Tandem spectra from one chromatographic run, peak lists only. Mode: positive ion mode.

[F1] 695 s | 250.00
Mz = [59.0494, 59.0606, 91.0594, 123.0804, 119.0856, 57.0338, 65.0387, 95.0534, 79.0590, 81.0772, 115.0542, 73.0648, 165.0910, 55.0545, 93.0741, 95.0898, 107.0867, 121.1012, 77.0409, 67.0543, 105.0711, 84.0511, 53.0389, 147.0804, 196.1332, 117.0910, 109.1012, 109.0648]
i = [100, 33, 20, 12, 12, 12, 12, 11, 11, 10, 9, 9, 9, 9, 9, 9, 8, 8, 8, 8, 8, 8, 8, 8, 8, 6, 6, 6]

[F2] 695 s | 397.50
Mz = [59.0606, 102.0937, 316.2116, 123.1168, 182.1904, 84.0875, 81.0772, 79.0590, 89.0658, 58.0654, 133.0858, 55.0545, 62.0602, 103.0970, 91.0594, 67.0544, 317.2150, 128.1070, 55.0182, 87.0500, 83.0930, 115.0390, 114.0914, 105.0711, 95.0535, 69.0700, 183.1939, 93.0741]
i = [100, 78, 21, 18, 18, 12, 9, 8, 8, 7, 6, 6, 5, 5, 4, 4, 4, 3, 3, 3, 3, 2, 2, 2, 2, 2, 2, 2]

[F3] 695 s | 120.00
Mz = [91.0594, 60.0446, 58.0654, 67.0543, 79.0590, 55.0545, 65.0387, 59.0732, 81.0772, 105.0711, 118.0862, 95.0534, 100.0791, 53.0389, 105.0460, 93.0741, 69.0700, 95.0898, 50.0155, 51.0233, 108.0820, 53.0025, 103.0566, 58.0290, 55.0182, 63.0231, 98.9876, 69.0336]
i = [100, 78, 54, 54, 53, 50, 47, 42, 37, 33, 32, 23, 22, 20, 19, 18, 17, 16, 16, 14, 14, 11, 10, 10, 8, 8, 8, 8]

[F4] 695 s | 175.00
Mz = [83.0930, 100.1154, 55.0545, 84.0955, 84.0510, 101.1177, 53.0389, 105.0710, 91.0594, 65.0387, 56.0579, 95.0534, 81.0772, 53.0025, 107.0867, 67.0543, 93.0740, 95.0898, 138.9927, 79.0589, 119.0855, 51.0233, 62.9292, 109.0648, 135.0439, 77.0409, 121.1011, 109.1012]
i = [100, 60, 58, 6, 6, 4, 3, 3, 3, 3, 3, 3, 3, 3, 2, 2, 2, 2, 2, 2, 2, 2, 2, 2, 1, 1, 1, 1]

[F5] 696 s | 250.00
Mz = [59.0494, 59.0606, 91.0594, 123.0804, 79.0590, 119.0856, 65.0387, 95.0534, 73.0648, 57.0338, 81.0772, 95.0898, 55.0545, 115.0542, 165.0910, 107.0867, 53.0389, 105.0711, 67.0543, 77.0409, 93.0741, 196.1332, 121.1012, 84.0511, 147.0804, 109.0648, 105.0460, 128.0620]
i = [100, 39, 22, 15, 13, 13, 13, 12, 12, 11, 11, 10, 10, 10, 9, 9, 9, 9, 9, 9, 8, 8, 8, 8, 7, 7, 6, 6]

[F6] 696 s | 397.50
Mz = [59.0606, 102.0937, 316.2116, 123.1168, 182.1904, 84.0875, 81.0772, 79.0590, 89.0658, 58.0654, 55.0545, 133.0859, 91.0594, 67.0544, 62.0602, 103.0970, 317.2150, 55.0182, 114.0913, 128.1070, 105.0711, 83.0930, 93.0742, 60.0640, 95.0535, 87.0500, 69.0699, 53.0389]
i = [100, 65, 17, 15, 14, 9, 7, 7, 6, 6, 5, 4, 4, 4, 4, 3, 3, 3, 3, 2, 2, 2, 2, 2, 2, 2, 2, 2]

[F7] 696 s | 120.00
Mz = [91.0594, 60.0446, 58.0654, 55.0545, 67.0543, 79.0590, 65.0387, 81.0772, 59.0732, 118.0862, 105.0711, 95.0534, 53.0389, 100.0790, 105.0459, 108.0820, 93.0741, 50.0155, 51.0233, 69.0700, 95.0898, 55.0181, 58.0290, 53.0025, 62.9292, 103.0565, 69.0336, 92.0628]
i = [100, 83, 60, 60, 58, 55, 49, 45, 44, 35, 34, 27, 24, 23, 18, 17, 17, 17, 16, 16, 15, 11, 11, 11, 10, 10, 9, 8]

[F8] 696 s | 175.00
Mz = [83.0930, 100.1155, 55.0545, 84.0956, 84.0511, 101.1178, 53.0389, 91.0594, 81.0772, 107.0867, 105.0711, 65.0387, 93.0741, 79.0590, 95.0534, 56.0579, 53.0025, 95.0898, 138.9927, 119.0856, 67.0543, 77.0409, 109.0647, 135.0440, 62.9292, 51.0233, 121.1012, 109.1012]
i = [100, 62, 55, 6, 5, 5, 4, 3, 3, 3, 3, 3, 3, 3, 3, 2, 2, 2, 2, 2, 2, 1, 1, 1, 1, 1, 1, 1]

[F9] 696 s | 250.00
Mz = [59.0494, 59.0606, 91.0594, 73.0648, 79.0590, 119.0855, 123.0804, 65.0387, 95.0534, 81.0772, 107.0867, 95.0898, 57.0338, 115.0543, 55.0545, 165.0910, 93.0741, 67.0543, 105.0711, 53.0389, 77.0409, 121.1012, 84.0511, 196.1332, 147.0804, 149.0961, 109.0648, 105.0459]
i = [100, 49, 31, 18, 17, 17, 16, 15, 15, 15, 14, 13, 13, 13, 12, 12, 12, 12, 12, 11, 11, 11, 11, 10, 10, 10, 9, 9]

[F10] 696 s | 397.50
Mz = [59.0606, 102.0937, 316.2117, 182.1904, 123.1169, 84.0875, 79.0590, 81.0773, 89.0658, 55.0546, 58.0654, 91.0594, 133.0859, 67.0544, 55.0182, 62.0603, 103.0971, 317.2151, 105.0711, 114.0914, 83.0931, 60.0640, 87.0500, 69.0700, 95.0535, 128.1070, 93.0742, 95.0898]
i = [100, 50, 14, 13, 12, 7, 6, 6, 5, 5, 5, 5, 4, 4, 3, 3, 3, 2, 2, 2, 2, 2, 2, 2, 2, 2, 2, 2]

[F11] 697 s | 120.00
Mz = [91.0594, 60.0446, 67.0543, 79.0590, 58.0654, 55.0545, 81.0772, 65.0387, 59.0732, 105.0711, 118.0862, 95.0534, 100.0790, 53.0389, 108.0820, 93.0741, 69.0700, 51.0233, 105.0460, 50.0155, 95.0898, 53.0025, 55.0182, 58.0290, 103.0566, 59.0606, 107.0867, 69.0336]
i = [100, 71, 62, 56, 55, 53, 47, 47, 43, 35, 33, 25, 22, 22, 18, 18, 17, 17, 17, 15, 14, 11, 10, 10, 10, 8, 8, 8]

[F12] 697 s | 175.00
Mz = [83.0930, 100.1155, 55.0545, 84.0956, 84.0511, 91.0594, 53.0389, 81.0773, 101.1178, 95.0535, 107.0868, 65.0387, 93.0741, 105.0711, 67.0544, 95.0898, 79.0591, 51.0233, 138.9928, 53.0025, 119.0855, 56.0579, 62.9292, 118.0862, 77.0409, 109.1012, 109.0648, 133.1010]
i = [100, 59, 55, 6, 6, 4, 4, 4, 4, 3, 3, 3, 3, 3, 3, 3, 3, 2, 2, 2, 2, 2, 2, 2, 2, 2, 2, 1]

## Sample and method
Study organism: Air samples (PM2.5)
Acquired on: Q Exactive HF-X
Material: PM2.5 air particulate
Extract: water (water-soluble organic compounds)
Data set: MCOH LC-Orbitrap HRMS ESI+ WSOC Dataset
Keywords: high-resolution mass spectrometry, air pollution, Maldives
